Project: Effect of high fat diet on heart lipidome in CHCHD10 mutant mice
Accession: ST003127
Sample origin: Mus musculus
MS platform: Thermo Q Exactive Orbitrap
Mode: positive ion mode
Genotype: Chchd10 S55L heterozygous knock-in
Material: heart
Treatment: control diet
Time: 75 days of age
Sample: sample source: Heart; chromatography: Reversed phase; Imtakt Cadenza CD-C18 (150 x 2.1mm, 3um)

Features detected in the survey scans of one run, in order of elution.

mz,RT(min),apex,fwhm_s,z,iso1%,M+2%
1035.8510,23.33,4.2e5,15,-,-,-
630.6184,23.33,4.0e5,15,-,-,-
607.5646,23.33,3.9e5,23,-,-,-
341.3047,23.33,3.7e5,21,-,-,-
537.5354,23.33,3.6e5,20,-,-,-
776.7482,23.33,3.1e5,8,-,-,-
837.5209,23.35,4.6e6,7,1,42,13
856.7229,23.35,1.9e6,15,1,51,22
942.8089,23.35,1.4e6,27,1,84,-
1059.8517,23.35,4.8e5,15,-,-,-
828.7791,23.35,3.9e5,10,1,66,-
613.5706,23.35,3.9e5,8,-,-,-
768.7435,23.35,3.8e5,7,-,-,-
1018.7829,23.35,3.7e5,8,-,-,-
832.8837,23.35,3.3e5,12,-,-,-
840.7072,23.37,4.6e6,8,1,68,-
724.6805,23.37,1.2e6,10,1,48,-
1046.8511,23.37,7.9e5,11,1,65,-
996.8356,23.37,7.2e5,7,1,47,-
412.4507,23.37,6.8e5,6,1,29,-
738.7315,23.37,6.1e5,10,1,70,-
664.9459,23.37,3.3e5,20,-,-,-
752.6750,23.39,2.4e6,12,1,53,-
664.7322,23.39,9.2e5,8,1,51,-
698.6649,23.39,6.9e5,10,1,56,-
691.6586,23.39,5.1e5,12,-,-,-
878.7779,23.39,4.6e5,14,1,62,-
913.7656,23.39,3.4e5,7,-,-,-
694.7060,23.39,3.4e5,8,-,-,-
1084.8660,23.41,8.4e5,12,1,65,38
809.6636,23.41,3.5e5,5,-,-,-
896.7115,23.41,3.3e5,5,-,-,-
473.3984,23.41,3.1e5,29,-,-,-
665.6430,23.43,8.6e5,10,1,41,-
736.0605,23.43,4.0e5,29,-,-,-
952.8322,23.43,3.9e5,7,-,-,-
849.7727,23.43,3.3e5,18,-,-,-
778.6912,23.45,2.9e6,13,1,55,-
781.6485,23.45,2.8e6,7,1,68,19
901.7807,23.45,1.6e6,12,1,59,-
1022.8517,23.45,1.0e6,10,1,77,-
904.7944,23.45,6.4e5,18,1,55,-
1028.8615,23.45,5.8e5,10,1,79,-
647.6325,23.45,5.3e5,7,-,-,-
660.9520,23.45,4.9e5,23,-,-,-
964.8349,23.45,4.8e5,8,-,-,-
927.7997,23.45,4.1e5,8,1,62,-
1014.8487,23.45,4.0e5,8,-,-,-
482.4047,23.45,3.6e5,21,-,-,-
950.7283,23.45,3.4e5,8,-,-,-
937.8040,23.45,3.4e5,6,-,-,-
790.7637,23.45,3.2e5,13,-,-,-
1077.9283,23.45,3.1e5,7,-,-,-
712.6805,23.45,3.0e5,12,-,-,-
994.7844,23.47,6.1e6,10,1,71,-
1020.7992,23.47,1.4e6,11,1,99,-
988.8892,23.47,1.2e6,11,1,75,-
840.6710,23.47,3.6e5,8,-,-,-
938.8178,23.47,3.3e5,7,-,-,-
529.4398,23.47,3.0e5,11,-,-,-
897.7593,23.49,2.2e6,10,-,-,-
1002.9035,23.49,1.5e6,17,1,64,-
1060.8650,23.49,8.8e5,10,1,57,-
872.7420,23.49,6.7e5,10,-,-,-
1051.9135,23.49,5.5e5,7,1,79,-
848.8064,23.49,3.7e5,12,-,-,-
515.4244,23.49,3.4e5,20,-,-,-
986.8160,23.49,3.2e5,6,-,-,-
804.7070,23.51,2.0e6,12,1,63,-
976.8878,23.51,1.2e6,13,1,71,37
984.8335,23.51,1.1e6,10,1,59,-
830.7224,23.51,1.1e6,10,1,65,-
338.3411,23.51,8.2e5,31,-,-,-
962.8724,23.51,7.9e5,26,1,68,-
737.0571,23.51,6.1e5,44,-,-,-
923.8450,23.51,4.4e5,12,-,-,-
1025.8991,23.51,4.4e5,7,1,86,-
930.8164,23.51,4.4e5,11,-,-,-
847.6790,23.51,4.0e5,8,-,-,-
810.7523,23.51,3.4e5,7,-,-,-
1028.9183,23.51,3.1e5,14,-,-,-
866.7792,23.53,4.3e6,11,1,58,20
1010.8499,23.53,1.9e6,11,1,70,-
327.3042,23.53,3.4e5,8,-,-,-
771.6472,23.53,3.1e5,7,-,-,-
808.6290,23.53,3.1e5,7,-,-,-
409.3829,23.53,3.0e5,5,-,-,-
885.6713,23.55,4.5e6,7,1,71,31
951.7975,23.55,4.2e6,7,1,28,-
907.7253,23.55,3.3e6,10,1,89,-
944.8233,23.55,2.4e6,12,1,72,-
781.6117,23.55,2.0e6,7,1,59,-
936.7776,23.55,1.9e6,8,1,81,-
535.3779,23.55,1.9e6,8,1,26,-
671.5025,23.55,1.7e6,7,1,36,-
645.4876,23.55,1.2e6,8,1,62,-
1036.8652,23.55,1.1e6,12,1,57,-
901.6463,23.55,1.1e6,7,1,60,-
752.7486,23.55,1.0e6,10,1,47,-
509.3626,23.55,1.0e6,8,1,22,-
399.2526,23.55,1.0e6,10,-,-,-
591.4404,23.55,9.9e5,7,1,48,-
727.5650,23.55,9.7e5,7,-,-,-
523.3780,23.55,9.6e5,8,1,37,-
455.3153,23.55,9.6e5,8,-,-,-
441.2997,23.55,9.0e5,6,-,-,-
857.7393,23.55,8.4e5,6,-,-,-
968.8183,23.55,5.6e5,16,-,-,-
373.2371,23.55,5.3e5,6,-,-,-
874.7862,23.55,4.9e5,16,-,-,-
331.1902,23.55,4.8e5,6,-,-,-
549.3934,23.55,4.7e5,5,-,-,-
507.3468,23.55,4.7e5,8,-,-,-
387.2526,23.55,4.1e5,5,-,-,-
463.4292,23.55,4.1e5,6,-,-,-
768.5998,23.55,4.0e5,5,-,-,-
824.7681,23.55,3.7e5,24,-,-,-
1054.8764,23.55,3.7e5,10,-,-,-
807.6278,23.55,3.3e5,6,-,-,-
740.6753,23.57,4.2e6,12,1,56,15
964.8094,23.57,3.1e6,7,1,91,39
713.5498,23.57,2.0e6,8,1,62,-
603.4402,23.57,1.7e6,7,1,47,-
467.3152,23.57,1.4e6,7,1,36,-
924.7516,23.57,1.2e6,6,-,-,-
577.4249,23.57,1.1e6,8,1,59,-
739.5657,23.57,1.1e6,6,1,52,-
659.5024,23.57,9.1e5,7,1,55,-
906.7539,23.57,8.8e5,10,-,-,-
767.5968,23.57,5.1e5,5,-,-,-
831.6654,23.57,5.0e5,6,-,-,-
708.7213,23.57,4.9e5,7,-,-,-
848.7691,23.57,4.5e5,23,-,-,-
643.4722,23.57,4.2e5,6,-,-,-
753.5811,23.57,3.1e5,7,-,-,-
830.7945,23.59,9.6e5,8,1,57,-
850.7843,23.59,8.6e5,12,1,56,-
932.7685,23.59,7.8e5,11,1,92,-
395.3666,23.59,5.6e5,5,-,-,-
495.4406,23.59,4.0e5,6,-,-,-
550.5918,23.61,1.9e6,8,1,42,-
804.7784,23.61,9.2e5,12,1,65,-
862.7851,23.61,7.7e5,8,1,78,-
877.8028,23.61,7.5e5,8,-,-,-
388.3417,23.61,7.2e5,60,-,-,-
547.4718,23.61,6.9e5,10,-,-,-
975.7374,23.61,6.6e5,10,1,66,-
521.4563,23.61,6.4e5,6,-,-,-
949.7247,23.61,6.3e5,16,-,-,-
856.8110,23.61,5.0e5,6,-,-,-
695.0112,23.61,4.1e5,5,-,-,-
875.7084,23.63,3.3e6,13,1,61,-
865.5529,23.63,2.3e6,7,1,33,-
849.6940,23.63,2.2e6,10,1,72,-
915.8197,23.63,1.4e6,10,-,-,-
756.6987,23.63,4.8e5,13,-,-,-
879.7425,23.65,1.5e6,11,-,-,-
902.8178,23.65,1.3e6,14,-,-,-
662.9472,23.65,1.0e6,71,-,-,-
823.6776,23.65,1.0e6,12,1,69,-
848.7485,23.65,7.6e5,5,-,-,-
1034.8496,23.65,6.1e5,10,-,-,-
574.4910,23.65,5.2e5,8,-,-,-
1022.8133,23.67,2.6e6,11,1,61,-
897.6797,23.67,1.4e6,7,-,-,-
897.8634,23.67,1.1e6,10,-,-,-
876.8016,23.67,8.7e5,17,-,-,-
891.6831,23.67,8.5e5,13,-,-,-
873.6925,23.67,6.0e5,8,-,-,-
854.7292,23.67,5.3e5,13,-,-,-
1003.8499,23.67,4.9e5,11,-,-,-
966.8475,23.69,4.3e6,16,1,67,-
754.6911,23.69,3.2e6,16,1,54,-
938.8163,23.69,3.0e6,13,-,-,-
952.8315,23.69,2.0e6,8,1,68,-
899.7121,23.69,1.4e6,10,1,70,-
979.8509,23.69,1.4e6,16,-,-,-
917.6990,23.69,1.4e6,14,-,-,-
918.7050,23.69,1.3e6,10,-,-,-
926.8119,23.69,1.2e6,11,1,58,-
941.6990,23.69,1.1e6,11,-,-,-
409.3829,23.69,6.5e5,7,-,-,-
735.0620,23.69,4.9e5,5,-,-,-
1004.8635,23.71,3.1e6,10,1,71,-
1030.8787,23.71,2.3e6,11,1,72,-
962.8164,23.71,1.2e6,10,-,-,-
932.8359,23.71,5.5e5,6,-,-,-
1056.8931,23.71,5.1e5,14,1,90,-
550.6286,23.71,4.7e5,6,-,-,-
660.9522,23.71,4.4e5,10,-,-,-
780.7067,23.73,6.2e6,13,1,53,-
925.7248,23.73,3.4e6,11,1,74,-
951.7396,23.73,3.3e6,8,1,78,-
963.8178,23.73,1.4e6,10,-,-,-
967.7139,23.73,1.1e6,7,1,57,-
606.5532,23.73,5.9e5,13,-,-,-
1048.8294,23.73,4.9e5,11,-,-,-
769.5568,23.73,4.3e5,6,-,-,-
597.4884,23.73,4.0e5,5,-,-,-
990.8477,23.75,2.4e6,12,1,72,-
1016.8632,23.75,1.2e6,12,1,103,-
988.8312,23.75,1.0e6,10,1,63,-
942.7015,23.75,6.0e5,7,-,-,-
1038.8800,23.75,5.1e5,6,-,-,-
958.7848,23.75,5.0e5,11,-,-,-
838.7857,23.75,3.8e5,18,-,-,-
832.7380,23.77,4.5e6,12,1,60,-
426.4664,23.77,1.9e6,8,1,28,-
811.6027,23.77,9.6e5,7,-,-,-
834.5994,23.77,8.1e5,8,-,-,-
634.5394,23.77,4.2e5,14,-,-,-
706.6488,23.79,8.2e5,10,-,-,-
969.7253,23.79,8.0e5,7,-,-,-
1004.9180,23.79,5.3e5,8,-,-,-
892.6852,23.79,4.5e5,6,-,-,-
861.7654,23.79,4.5e5,6,-,-,-
695.0107,23.79,4.3e5,7,-,-,-
894.8092,23.81,2.5e6,7,1,73,-
964.8322,23.81,2.2e6,12,-,-,-
943.7131,23.81,1.7e6,8,1,73,-
977.7558,23.81,1.2e6,14,-,-,-
947.8392,23.81,1.2e6,14,-,-,-
1034.9003,23.81,6.0e5,5,-,-,-
832.8116,23.81,5.2e5,7,-,-,-
908.7687,23.83,4.2e6,7,1,87,-
1024.8298,23.83,2.8e6,12,1,64,-
922.6880,23.83,1.8e6,5,-,-,-
922.8803,23.83,1.8e6,6,1,68,-
960.7999,23.83,1.4e6,8,1,61,-
883.7597,23.83,8.6e5,13,-,-,-
623.5028,23.83,4.8e5,11,-,-,-
934.7848,23.85,3.2e6,10,1,61,-
825.6919,23.85,1.3e6,12,-,-,-
851.7093,23.87,4.1e6,11,1,64,-
889.8054,23.87,1.7e6,6,-,-,-
867.6811,23.87,1.3e6,11,-,-,-
858.8245,23.87,9.8e5,4,-,-,-
904.8291,23.89,3.9e6,12,1,72,-
573.4870,23.89,2.6e6,8,1,44,-
547.4717,23.89,1.6e6,7,-,-,-
879.8199,23.89,1.6e6,12,-,-,-
549.4873,23.91,1.9e6,10,1,37,-
864.7999,23.91,1.6e6,11,-,-,-
632.5280,23.91,6.1e5,50,-,-,-
852.7976,23.91,5.6e5,13,-,-,-
928.8320,23.93,5.9e6,10,1,56,-
881.7585,23.93,5.5e6,7,1,71,-
575.5030,23.93,5.0e6,12,1,48,-
910.7838,23.93,4.5e6,23,1,59,-
915.8174,23.93,3.3e6,8,-,-,-
940.8337,23.95,5.9e6,12,1,87,-
890.8164,23.95,4.1e6,11,-,-,-
768.6643,23.95,3.6e6,8,1,63,-
893.6982,23.95,2.5e6,10,1,54,-
878.8143,23.95,2.4e6,7,-,-,-
1032.8927,23.97,4.1e6,18,1,87,-
919.7153,23.97,4.1e6,12,1,61,-
1018.8791,23.97,3.0e6,8,1,70,-
855.7415,23.97,2.9e6,11,1,81,-
953.7548,23.99,5.5e6,11,1,70,-
1026.8447,23.99,2.7e6,18,-,-,-
1036.8636,23.99,1.1e6,10,-,-,-
966.8465,24.01,4.5e6,11,-,-,-
964.8286,24.01,2.3e6,10,1,92,-
979.7707,24.01,9.3e5,20,1,45,-
782.7224,24.03,5.4e6,13,1,65,21
892.8319,24.03,9.4e5,7,-,-,-
955.7697,24.07,5.6e6,11,1,62,21
1034.9083,24.07,5.0e6,12,1,72,-
1020.8924,24.07,3.5e6,10,1,71,38
945.7297,24.07,2.8e6,7,1,65,-
967.8494,24.07,2.7e6,11,-,-,-
971.7443,24.07,1.1e6,5,-,-,-
409.3823,24.07,9.2e5,6,-,-,-
1027.8490,24.09,2.8e6,10,-,-,-
962.8160,24.09,2.1e6,11,1,65,-
925.8992,24.09,1.8e6,5,-,-,-
625.5187,24.09,1.4e6,6,-,-,-
372.3186,24.09,1.3e6,11,-,-,-
979.8426,24.11,4.4e6,10,-,-,-
981.7862,24.11,1.6e6,5,-,-,-
1060.9223,24.11,1.0e6,7,-,-,-
936.7994,24.13,4.5e6,18,1,54,-
904.7743,24.13,2.7e6,5,-,-,-
938.8139,24.15,4.8e6,10,1,77,-
549.4874,24.17,5.1e6,10,-,-,-
523.4723,24.17,3.7e6,7,1,30,-
856.8112,24.17,2.1e6,6,-,-,-
885.8601,24.17,2.1e6,11,-,-,-
884.7777,24.19,6.2e6,10,-,-,-
857.7596,24.19,5.5e6,10,1,61,-
906.8462,24.19,4.1e6,7,1,61,-
892.8294,24.19,3.3e6,11,1,60,-
941.8268,24.21,5.9e6,11,-,-,-
943.8490,24.23,6.3e6,11,-,-,-
550.4907,24.23,2.2e6,11,-,-,-
921.7279,24.25,3.7e6,17,1,87,-
932.8073,24.25,3.4e6,19,-,-,-
1038.8786,24.25,2.9e6,7,-,-,-
885.7800,24.25,2.1e6,12,-,-,-
853.7257,24.27,4.0e6,17,1,66,-
895.7154,24.27,3.2e6,14,1,82,-
551.5032,24.27,2.9e6,7,1,31,-
995.8819,24.29,1.5e6,8,-,-,-
1008.8942,24.31,3.5e6,8,-,-,-
1021.8998,24.31,1.6e6,7,-,-,-
830.7602,24.31,1.2e6,6,-,-,-
1036.9237,24.33,4.5e6,10,1,75,30
1034.9111,24.33,2.9e6,7,-,-,-
1028.8616,24.33,2.1e6,7,-,-,-
956.7733,24.33,1.9e6,7,-,-,-
606.6539,24.33,1.5e6,6,-,-,-
920.7694,24.33,1.4e6,8,-,-,-
627.5344,24.33,1.4e6,10,-,-,-
959.8282,24.33,1.2e6,5,-,-,-
946.7847,24.33,1.1e6,7,-,-,-
947.7440,24.35,1.6e6,8,1,58,-
812.6527,24.35,1.1e6,8,-,-,-
792.5536,24.35,7.7e5,6,-,-,-
957.7855,24.37,5.8e6,10,1,62,-
1022.9072,24.37,3.4e6,8,1,58,-
973.7596,24.37,1.4e6,6,-,-,-
870.7532,24.37,1.3e6,5,-,-,-
893.7536,24.37,1.2e6,5,-,-,-
391.2836,24.37,1.1e6,7,-,-,-
788.6143,24.37,1.0e6,5,-,-,-
600.5061,24.37,1.0e6,11,-,-,-
940.8312,24.39,5.8e6,18,-,-,-
933.8093,24.39,2.8e6,10,-,-,-
856.7747,24.39,2.5e6,8,-,-,-
965.8343,24.39,1.9e6,12,-,-,-
983.8018,24.39,1.4e6,6,-,-,-
786.5995,24.39,1.3e6,6,-,-,-
764.5736,24.39,1.1e6,11,-,-,-
958.8284,24.39,1.1e6,6,-,-,-
372.3184,24.39,1.0e6,11,-,-,-
663.4532,24.39,9.9e5,13,-,-,-
880.7756,24.43,3.7e6,7,-,-,-
966.8438,24.43,2.3e6,5,-,-,-
832.7732,24.45,2.2e6,7,-,-,-
902.6956,24.47,4.9e6,10,-,-,-
923.7454,24.47,4.7e6,17,1,69,36
886.7935,24.51,5.9e6,10,-,-,-
919.8491,24.51,5.1e6,19,-,-,-
904.9143,24.51,2.4e6,12,-,-,-
860.7706,24.51,2.0e6,5,-,-,-
998.9068,24.53,5.7e6,14,1,65,-
961.8472,24.53,1.3e6,12,-,-,-
1012.9254,24.55,6.5e6,17,1,61,-
885.7903,24.55,5.6e6,10,-,-,-
855.7388,24.55,5.5e6,14,1,54,-
602.5210,24.55,3.6e6,7,-,-,-
909.8607,24.55,1.8e6,10,-,-,-
989.9198,24.57,4.2e6,14,-,-,-
907.8464,24.57,2.9e6,7,1,58,-
575.5029,24.57,2.3e6,23,-,-,-
966.8466,24.57,2.2e6,10,1,62,-
897.7286,24.59,2.9e6,16,-,-,-
894.8451,24.59,2.3e6,8,1,61,-
629.5492,24.61,1.8e6,12,-,-,-
1038.9385,24.63,2.0e6,8,1,86,-
894.7968,24.63,1.4e6,8,-,-,-
1030.8775,24.63,1.2e6,10,-,-,-
662.9478,24.63,1.1e6,17,-,-,-
871.7150,24.63,9.5e5,8,1,65,-
933.7876,24.65,4.9e6,19,1,46,-
959.8024,24.65,3.4e6,10,1,53,-
716.6245,24.65,1.8e6,6,-,-,-
810.7518,24.65,8.4e5,14,-,-,-
897.7728,24.67,1.4e6,12,-,-,-
1024.9251,24.67,1.3e6,11,1,72,-
806.7586,24.67,1.1e6,7,-,-,-
996.8920,24.67,7.6e5,8,-,-,-
1006.8780,24.69,5.5e6,14,1,67,-
832.7745,24.69,3.9e6,10,1,63,-
895.7690,24.69,1.5e6,8,-,-,-
949.8022,24.69,1.2e6,19,-,-,-
893.7906,24.69,1.2e6,10,-,-,-
949.7574,24.69,8.9e5,10,-,-,-
796.7360,24.69,8.7e5,13,-,-,-
976.8295,24.69,8.7e5,23,1,91,-
810.5994,24.69,8.0e5,47,-,-,-
987.8623,24.69,7.4e5,10,-,-,-
867.7771,24.69,7.2e5,8,-,-,-
549.4873,24.69,6.6e5,11,-,-,-
591.5340,24.69,6.4e5,7,-,-,-
838.7841,24.71,6.2e6,11,1,54,17
921.7852,24.71,1.4e6,8,-,-,-
915.7744,24.71,1.2e6,11,-,-,-
985.8207,24.71,1.1e6,7,-,-,-
889.7603,24.71,9.9e5,7,-,-,-
617.5494,24.71,6.3e5,7,-,-,-
392.2875,24.71,4.5e5,4,-,-,-
787.6022,24.73,8.7e5,8,-,-,-
986.8566,24.73,7.2e5,10,-,-,-
765.5776,24.73,6.7e5,163,-,-,-
992.8617,24.73,6.4e5,8,-,-,-
792.5520,24.73,5.9e5,7,-,-,-
892.7817,24.73,5.8e5,7,-,-,-
923.8272,24.73,4.7e5,6,-,-,-
